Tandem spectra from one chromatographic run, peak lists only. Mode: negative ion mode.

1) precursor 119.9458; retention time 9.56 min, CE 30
85.5625 | 10000
88.5642 | 9716

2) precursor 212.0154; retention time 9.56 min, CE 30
148.1122 | 10000
146.0965 | 4767
141.0005 | 3311
92.0494 | 3026
136.0426 | 2405
156.0114 | 2312

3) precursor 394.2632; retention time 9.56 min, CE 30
220.7261 | 10000
151.8260 | 6934
107.2769 | 6572
100.6937 | 6260
70.2691 | 5986
110.3142 | 5762

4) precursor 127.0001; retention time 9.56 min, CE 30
109.0652 | 10000
108.3409 | 9542

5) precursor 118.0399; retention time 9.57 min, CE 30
118.0399 | 10000
91.0291 | 3891
100.9247 | 1348
115.1150 | 944

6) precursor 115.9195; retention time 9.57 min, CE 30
115.9196 | 10000
89.0133 | 2661
99.9247 | 1284
92.0382 | 654
96.9435 | 607

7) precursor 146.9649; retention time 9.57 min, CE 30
139.0068 | 10000
141.1119 | 8891
70.9334 | 8848

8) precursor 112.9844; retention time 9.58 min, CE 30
111.0225 | 10000
101.9502 | 8740
104.0712 | 8550
82.0723 | 8525
75.0935 | 8491
79.0982 | 8359
85.8847 | 8159
105.1281 | 8057
75.8798 | 6465

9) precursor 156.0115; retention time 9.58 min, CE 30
156.0116 | 10000
92.0493 | 4431
129.0449 | 257
79.9799 | 195
88.0026 | 149
78.9722 | 127
101.0135 | 121
85.0336 | 111

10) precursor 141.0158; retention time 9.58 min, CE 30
114.4186 | 10000
74.1829 | 9546

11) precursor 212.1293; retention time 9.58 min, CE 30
148.1122 | 10000
146.0966 | 4182
141.0005 | 3151
92.0493 | 2988
156.0115 | 2152
136.0428 | 1940

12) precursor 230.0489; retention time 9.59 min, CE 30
217.5860 | 10000
217.5660 | 8296
98.4907 | 7500
75.4336 | 6738
78.7120 | 6382
111.7361 | 5991
151.4975 | 5674
131.7020 | 5508

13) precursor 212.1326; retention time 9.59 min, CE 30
148.1122 | 10000
146.0965 | 4085
141.0006 | 2885
92.0494 | 2693
156.0115 | 2065
136.0426 | 1911
134.0264 | 498

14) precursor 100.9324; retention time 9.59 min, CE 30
100.9324 | 10000
99.9246 | 5898

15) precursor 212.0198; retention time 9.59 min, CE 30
148.1122 | 10000
146.0965 | 5003
141.0004 | 3263
92.0493 | 3030
136.0427 | 2419
156.0116 | 1830

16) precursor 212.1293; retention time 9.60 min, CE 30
148.1122 | 10000
146.0966 | 4569
141.0006 | 2957
92.0493 | 2723
136.0428 | 2174
156.0113 | 1610

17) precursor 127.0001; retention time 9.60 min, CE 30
120.9086 | 10000
97.8603 | 9424
123.1334 | 9292
121.9829 | 9098
101.1291 | 8998
81.0091 | 8791
88.0709 | 8766
104.8713 | 8441
88.0102 | 8422
119.1082 | 7996
83.9620 | 7633

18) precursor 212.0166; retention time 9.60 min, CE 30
148.1122 | 10000
146.0966 | 4566
141.0005 | 3089
92.0494 | 2743
156.0115 | 2072
136.0426 | 1884
212.0130 | 750
134.0268 | 536

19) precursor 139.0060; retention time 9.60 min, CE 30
96.9589 | 10000
139.0061 | 3613
77.0594 | 395
133.0515 | 392

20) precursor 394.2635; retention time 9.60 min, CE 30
102.6600 | 10000
349.3839 | 8760
251.3613 | 7852
154.6874 | 7783
74.8584 | 7773
129.3147 | 7715
134.6586 | 7153
387.6198 | 6694

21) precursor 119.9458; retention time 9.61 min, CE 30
120.0556 | 10000
120.0193 | 946

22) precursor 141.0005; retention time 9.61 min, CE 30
96.7257 | 10000

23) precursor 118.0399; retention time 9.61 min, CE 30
118.0392 | 10000
91.0290 | 5720
100.9242 | 1111
71.9813 | 979

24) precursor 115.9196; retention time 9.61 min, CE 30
115.9195 | 10000
99.9247 | 2590
89.0136 | 1929

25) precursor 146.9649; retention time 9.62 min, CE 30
117.8911 | 10000
144.7211 | 9976
96.4751 | 9937
75.9504 | 9575
118.6819 | 9019
110.4661 | 8999
125.8480 | 8315

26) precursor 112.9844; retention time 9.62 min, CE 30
109.2016 | 10000
74.1938 | 9966
79.6539 | 8633

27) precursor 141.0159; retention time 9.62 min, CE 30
84.8637 | 10000
72.2986 | 9268
133.4290 | 8984
76.2260 | 8696

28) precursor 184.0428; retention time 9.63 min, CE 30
184.0428 | 10000
166.0322 | 1653
76.9688 | 623
94.9794 | 450
182.0279 | 104
157.0510 | 67
148.0216 | 64
78.9846 | 54

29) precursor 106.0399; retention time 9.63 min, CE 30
106.0399 | 10000

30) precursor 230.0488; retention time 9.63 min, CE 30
215.6763 | 10000
184.0430 | 3206
128.5918 | 2062
85.0174 | 1963
171.6909 | 1830
109.6868 | 1774

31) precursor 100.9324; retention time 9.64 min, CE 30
100.9324 | 10000
99.9246 | 5830

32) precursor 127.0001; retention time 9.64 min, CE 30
126.9037 | 10000

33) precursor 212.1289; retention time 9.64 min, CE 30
148.1122 | 10000
146.0965 | 4936
141.0003 | 3313
92.0493 | 2684
136.0427 | 2119
156.0115 | 2061
134.0269 | 539

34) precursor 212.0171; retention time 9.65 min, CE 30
148.1122 | 10000
146.0965 | 4585
92.0493 | 2919
141.0005 | 2905
136.0427 | 2098
156.0115 | 1885

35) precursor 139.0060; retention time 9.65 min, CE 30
96.9588 | 10000
139.0062 | 3611
108.9804 | 481
110.3056 | 453
96.6941 | 437

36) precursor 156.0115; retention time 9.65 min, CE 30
156.0116 | 10000
92.0494 | 3770
129.0450 | 186
79.9796 | 166
88.0029 | 138
78.9724 | 125

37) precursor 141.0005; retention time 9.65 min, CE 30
70.4116 | 10000

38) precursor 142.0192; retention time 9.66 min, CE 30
115.0293 | 10000

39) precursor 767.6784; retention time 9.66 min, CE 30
220.7358 | 10000
220.7155 | 9814
133.5118 | 8667
470.9597 | 8643
307.3767 | 8433

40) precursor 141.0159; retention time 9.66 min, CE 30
141.0191 | 10000
100.2602 | 5400
99.5847 | 5063
115.5038 | 4978
105.8830 | 4695
73.7339 | 4675
85.3320 | 4446
93.0457 | 4446

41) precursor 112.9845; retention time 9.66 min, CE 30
85.6656 | 10000

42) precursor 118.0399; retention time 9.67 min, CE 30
118.0397 | 10000
91.0288 | 4551
100.9246 | 3802

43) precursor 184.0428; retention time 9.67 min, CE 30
184.0429 | 10000
166.0321 | 1243
76.9686 | 535
94.9795 | 295
157.0514 | 95
182.0267 | 73
144.8826 | 53

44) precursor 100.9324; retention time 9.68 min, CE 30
100.9324 | 10000
99.9246 | 5913

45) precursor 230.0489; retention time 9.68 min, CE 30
215.6673 | 10000
184.0434 | 2522
116.2236 | 1937
153.4278 | 1936
139.6283 | 1921
167.5967 | 1906
121.8086 | 1803
185.1630 | 1792
204.2490 | 1688

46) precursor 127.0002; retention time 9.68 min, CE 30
86.0633 | 10000
84.9012 | 9520
99.9738 | 9389
90.9910 | 8546

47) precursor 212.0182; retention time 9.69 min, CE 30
148.1122 | 10000
146.0965 | 4434
141.0004 | 3155
92.0493 | 3051
136.0428 | 2298
156.0115 | 1684

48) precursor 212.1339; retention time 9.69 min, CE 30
148.1123 | 10000
146.0965 | 4504
141.0004 | 3105
92.0493 | 2608
156.0116 | 2183
136.0427 | 2056
134.0267 | 545

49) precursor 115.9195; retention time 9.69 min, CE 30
115.9195 | 10000
99.9247 | 2844
89.0133 | 1829

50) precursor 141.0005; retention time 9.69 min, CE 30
90.0775 | 10000
98.5554 | 9937
130.2551 | 9897
87.5041 | 8911
82.5247 | 8408

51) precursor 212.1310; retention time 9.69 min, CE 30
148.1122 | 10000
146.0965 | 5191
141.0004 | 3111
92.0494 | 3034
156.0116 | 2212
136.0426 | 1971
212.1349 | 723
134.0270 | 580

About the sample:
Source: Homo sapiens
Mass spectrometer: Thermo Q Exactive HF hybrid Orbitrap
Treatment: fatty acid supplementation
Material: iPSC-derived cardiomyocytes
Time: 12 days
Mass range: lowmz
Method: reversed phase C18, negative mode
Genotype: HADHA mutant
Dataset: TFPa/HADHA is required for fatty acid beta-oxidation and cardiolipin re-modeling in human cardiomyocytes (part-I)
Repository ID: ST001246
